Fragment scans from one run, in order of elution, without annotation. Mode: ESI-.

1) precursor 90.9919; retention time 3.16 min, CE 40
* 62.9967,100
* 60.9926,81
* 90.9921,73
* 61.9959,60
* 72.9925,25
* 84.0072,14

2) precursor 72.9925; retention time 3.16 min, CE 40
* 72.9925,100
* 67.5347,2
* 51.7632,2

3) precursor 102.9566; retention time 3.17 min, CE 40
* 59.0132,100
* 57.0339,31
* 74.9615,4
* 75.0082,3

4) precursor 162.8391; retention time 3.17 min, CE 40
* 162.8391,100
* 118.9930,55
* 59.0133,30
* 72.9925,27
* 73.0289,15
* 100.9877,8
* 128.9886,8
* 108.9376,6
* 63.9572,6

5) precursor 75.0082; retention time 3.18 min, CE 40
* 75.0083,100
* 72.9926,3
* 54.3031,1
* 61.9793,1

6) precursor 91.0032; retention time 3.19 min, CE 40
* 62.9967,100
* 60.9925,79
* 61.9958,21
* 72.9928,21

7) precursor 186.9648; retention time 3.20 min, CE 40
* 88.9878,100
* 60.9925,27
* 171.1169,3
* 132.9182,3

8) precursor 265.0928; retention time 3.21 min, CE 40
* 142.0774,100
* 179.4158,98
* 160.8808,94
* 245.2442,93
* 149.8002,93
* 118.4294,86
* 74.1781,81
* 57.3416,81

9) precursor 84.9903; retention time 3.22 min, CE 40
* 57.9925,100
* 59.0310,14

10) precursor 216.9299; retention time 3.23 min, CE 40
* 144.9452,100
* 90.9710,58
* 126.9436,10
* 88.9876,10
* 78.9588,8
* 137.0471,6
* 209.7987,6

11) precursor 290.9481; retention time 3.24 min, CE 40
* 128.9678,100
* 74.9935,46
* 227.1821,11
* 177.9516,10

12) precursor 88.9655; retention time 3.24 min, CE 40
* 60.9924,100

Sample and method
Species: Canis lupus familiaris
Instrument: Thermo Q Exactive Orbitrap
Preparation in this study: Serum (100 µL) precipitated with 8:1:1 acetonitrile:methanol:acetone, dried, reconstituted in 0.1% formic acid; reversed-phase C18-PFP UHPLC, Q Exactive Orbitrap, positive and negative ESI separate injections.
Sample: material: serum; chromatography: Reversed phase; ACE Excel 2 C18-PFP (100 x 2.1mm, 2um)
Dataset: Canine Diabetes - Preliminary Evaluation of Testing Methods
